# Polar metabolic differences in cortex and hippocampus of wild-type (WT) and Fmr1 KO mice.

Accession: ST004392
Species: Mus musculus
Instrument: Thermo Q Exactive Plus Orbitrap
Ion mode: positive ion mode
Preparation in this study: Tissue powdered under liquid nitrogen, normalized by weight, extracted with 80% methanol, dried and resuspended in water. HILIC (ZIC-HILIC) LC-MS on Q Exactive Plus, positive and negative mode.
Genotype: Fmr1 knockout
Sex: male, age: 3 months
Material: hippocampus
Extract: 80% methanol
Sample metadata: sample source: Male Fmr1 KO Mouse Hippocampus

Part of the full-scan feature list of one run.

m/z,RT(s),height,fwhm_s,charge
105.068,527,7.6e5,15,-
103.059,527,5.1e5,8,-
130.086,527,3.8e5,11,-
266.123,527,3.0e5,17,-
77.022,527,2.9e5,21,-
741.184,527,2.7e5,6,-
315.142,529,9.6e5,27,-
330.072,529,6.0e5,15,-
290.080,529,4.2e5,24,-
91.030,529,2.4e5,17,-
96.081,529,1.8e5,20,-
250.093,530,9.4e5,18,-
79.042,530,8.3e5,24,-
615.173,530,4.8e5,11,1
309.129,530,4.3e5,11,-
87.092,530,1.9e5,11,-
178.123,531,6.2e5,65,-
491.157,533,7.1e5,14,-
746.215,533,4.8e5,15,-
814.143,533,4.1e5,10,-
427.106,533,3.9e5,14,-
523.146,533,3.6e5,11,-
895.557,533,2.4e5,13,-
115.123,533,2.1e5,23,-
238.045,533,1.9e5,6,-
75.100,533,1.5e5,15,-
135.048,534,1.0e6,10,-
166.063,534,6.1e5,20,-
131.056,534,1.9e5,18,-
104.107,536,9.5e5,24,-
206.055,536,5.3e5,14,-
148.043,536,5.2e5,20,-
148.047,536,3.5e5,21,-
424.195,536,3.4e5,11,-
470.143,536,1.8e5,18,-
611.102,537,1.0e6,17,-
735.118,537,4.3e5,8,-
531.135,537,2.7e5,21,-
317.082,537,2.5e5,11,-
168.043,538,9.1e5,17,-
743.144,538,6.4e5,10,-
98.024,538,3.1e5,21,-
356.032,538,1.8e5,8,-
198.037,540,9.1e5,11,-
814.235,540,6.4e5,7,-
814.327,540,4.8e5,20,-
345.077,540,3.2e5,10,-
130.041,540,2.2e5,15,-
130.061,540,2.0e5,8,-
130.054,541,9.4e5,14,-
643.091,541,3.3e5,10,-
148.068,543,9.7e5,21,-
130.055,543,8.8e5,15,-
132.054,543,8.2e5,21,-
184.058,543,7.6e5,28,-
705.938,543,6.0e5,23,-
84.047,543,5.2e5,14,-
184.102,543,4.3e5,18,-
76.040,543,4.1e5,18,-
130.057,543,4.1e5,11,-
148.070,543,3.9e5,20,-
148.001,543,3.1e5,15,-
70.029,544,6.3e5,24,-
184.092,544,6.3e5,20,-
755.141,544,5.7e5,10,-
746.383,544,4.6e5,11,-
163.079,544,4.6e5,16,-
814.052,544,4.0e5,16,-
450.019,544,2.7e5,17,-
345.105,544,2.1e5,17,-
159.073,544,2.0e5,7,-
130.045,545,8.0e5,18,-
336.139,545,5.4e5,13,-
855.066,545,4.8e5,10,-
249.054,545,3.3e5,17,-
302.063,545,3.1e5,13,-
84.047,547,6.9e5,10,-
93.045,547,6.6e5,14,-
157.074,547,6.2e5,17,-
115.087,547,5.1e5,10,-
173.021,547,5.1e5,16,-
472.096,547,5.0e5,13,-
688.971,547,4.6e5,16,-
706.511,547,3.7e5,27,-
219.097,547,3.7e5,14,-
242.126,547,3.4e5,13,-
163.133,547,2.4e5,150,-
194.118,547,2.4e5,57,-
218.113,547,2.4e5,11,-
174.076,547,2.3e5,10,-
111.056,547,2.2e5,13,-
116.071,548,1.0e6,16,-
113.071,548,1.0e6,13,-
83.061,548,9.9e5,17,-
90.055,548,9.8e5,25,-
224.103,548,7.5e5,16,-
284.053,548,5.1e5,23,-
95.061,548,4.9e5,14,-
70.066,548,3.8e5,16,-
450.005,548,3.1e5,17,-
114.055,548,3.0e5,18,-
303.067,548,2.7e5,8,-
132.072,548,2.7e5,14,-
746.300,550,6.4e5,11,-
98.060,550,6.2e5,17,-
134.040,550,3.9e5,17,-
285.119,550,2.9e5,23,-
960.740,550,2.5e5,11,-
323.002,551,7.3e5,14,-
746.465,551,5.5e5,10,-
264.039,551,4.3e5,16,-
689.278,551,3.6e5,16,-
188.055,551,3.3e5,8,-
705.795,551,3.3e5,17,-
345.140,551,3.2e5,16,-
324.997,551,2.6e5,8,-
335.063,551,2.4e5,7,-
148.080,552,6.9e5,33,-
706.368,552,5.0e5,40,-
120.066,552,4.8e5,27,-
89.043,552,4.6e5,23,-
823.590,552,3.9e5,28,-
688.894,552,3.3e5,28,-
247.048,552,2.7e5,47,-
135.042,552,2.4e5,11,-
96.081,552,2.0e5,43,-
310.113,554,6.5e5,16,-
378.070,554,5.6e5,13,-
405.009,554,5.6e5,18,-
741.125,554,5.1e5,14,-
808.497,554,4.0e5,13,-
843.309,554,3.3e5,16,-
746.220,554,2.8e5,11,-
162.112,554,2.6e5,47,-
249.063,555,1.0e6,16,-
408.090,555,9.1e5,11,-
615.154,555,6.8e5,18,-
706.082,555,6.7e5,28,-
689.124,555,6.0e5,11,-
292.102,555,5.9e5,16,-
274.092,555,5.5e5,18,-
759.180,555,5.1e5,37,-
422.105,555,4.5e5,18,-
168.066,555,4.4e5,18,-
245.060,555,4.4e5,16,-
97.076,555,3.6e5,20,-
360.060,555,3.2e5,14,-
287.123,555,2.8e5,13,-
134.081,555,2.2e5,16,-
113.000,557,1.1e6,13,-
618.073,557,1.0e6,23,-
618.198,557,8.3e5,21,-
270.100,557,5.1e5,13,-
213.016,557,4.1e5,17,-
96.045,557,3.9e5,17,-
422.035,557,2.4e5,14,-
706.225,558,6.2e5,31,-
282.118,558,6.1e5,17,-
215.103,558,5.7e5,17,-
123.041,558,5.0e5,28,-
617.697,558,4.6e5,23,-
618.449,558,3.8e5,33,-
239.031,558,2.5e5,13,-
159.149,558,2.3e5,21,-
306.093,558,1.8e5,38,-
297.034,558,1.7e5,6,-
617.948,560,1.0e6,27,-
205.082,560,7.3e5,17,-
618.324,560,4.7e5,30,-
746.302,560,4.0e5,13,-
87.092,560,3.4e5,128,-
124.059,560,2.6e5,90,-
187.001,560,2.5e5,17,-
119.090,560,2.3e5,78,-
139.988,560,1.4e5,7,-
759.331,561,3.5e5,20,-
320.110,561,1.6e5,7,-
466.062,562,5.3e5,13,-
759.231,562,4.5e5,20,-
171.005,562,3.0e5,14,-
115.123,562,3.0e5,40,-
260.053,562,2.9e5,20,-
808.411,562,2.7e5,16,-
843.202,562,2.6e5,16,-
159.113,562,2.5e5,52,-
319.125,562,1.7e5,9,-
224.128,564,8.5e5,128,-
759.130,564,7.5e5,7,-
617.823,564,7.4e5,30,-
723.031,564,4.6e5,13,-
416.071,564,3.4e5,10,-
749.107,564,3.0e5,13,-
723.222,564,2.6e5,19,-
279.155,564,2.0e5,9,-
799.136,565,5.0e5,23,-
798.980,565,4.7e5,6,-
690.347,565,3.7e5,14,-
723.077,565,3.7e5,14,-
758.981,565,3.3e5,19,-
259.129,565,2.2e5,16,-
